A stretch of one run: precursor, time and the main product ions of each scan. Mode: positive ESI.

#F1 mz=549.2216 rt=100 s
-----
56.9656	7
91.8704	5
98.9758	10
100.9918	17
116.9862	6
119.0023	12
134.9970	8
161.0122	19
161.0497	13
179.0230	36
187.0291	7
197.0353	16
203.0237	13
203.0589	7
205.0403	15
221.0350	5
221.0716	11
229.0382	21
245.0696	6
247.0495	97
263.0824	4
265.0613	12
270.0678	6
317.0917	100
335.1046	10
373.1549	8
432.7176	4
533.0886	4
-----

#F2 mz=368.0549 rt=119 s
-----
96.0523	5
109.0655	21
110.0687	15
222.0698	5
288.1290	10
368.0559	100
-----

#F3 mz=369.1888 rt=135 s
-----
109.0654	36
269.2006	9
293.2068	8
326.1792	8
369.1899	100
-----

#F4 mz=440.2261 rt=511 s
-----
56.9654	100
60.0793	5
91.8652	6
199.1624	6
210.9908	7
319.0881	7
322.0270	7
335.1618	6
353.1666	37
371.1779	66
376.1863	12
394.1961	19
-----

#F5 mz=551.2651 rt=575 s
-----
149.1868	4
291.2817	4
306.2612	4
306.3466	4
380.8202	4
421.2397	9
433.2072	10
459.8028	4
521.2584	15
551.2661	100
-----

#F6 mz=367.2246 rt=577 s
-----
76.9640	7
213.1688	7
307.2321	8
338.3727	7
367.2249	100
-----

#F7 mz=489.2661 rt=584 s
-----
53.9234	4
54.0760	4
80.9836	7
80.9904	14
80.9947	9
87.9775	8
105.0036	23
148.0099	11
191.0159	11
194.9834	5
343.2229	100
343.2607	7
-----

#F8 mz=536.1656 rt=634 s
-----
66.9288	3
73.0473	5
91.0575	34
114.0742	6
149.0452	14
167.0555	36
223.0650	6
225.0446	6
239.0962	8
281.0532	12
283.0328	11
299.0626	100
344.9783	9
359.0299	4
415.0411	9
-----

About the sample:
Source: Cyanobacteria
MS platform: Q Exactive
Preparation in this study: Crude extract and SPE fractions of cyanobacterium; C18 Kinetex 100 x 2.1 mm 1.6 um column; Q Exactive positive mode data-dependent MS2 with varying top-N; 5 uL injection.
Sample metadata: method: Q Exactive positive, data-dependent top 9
Title: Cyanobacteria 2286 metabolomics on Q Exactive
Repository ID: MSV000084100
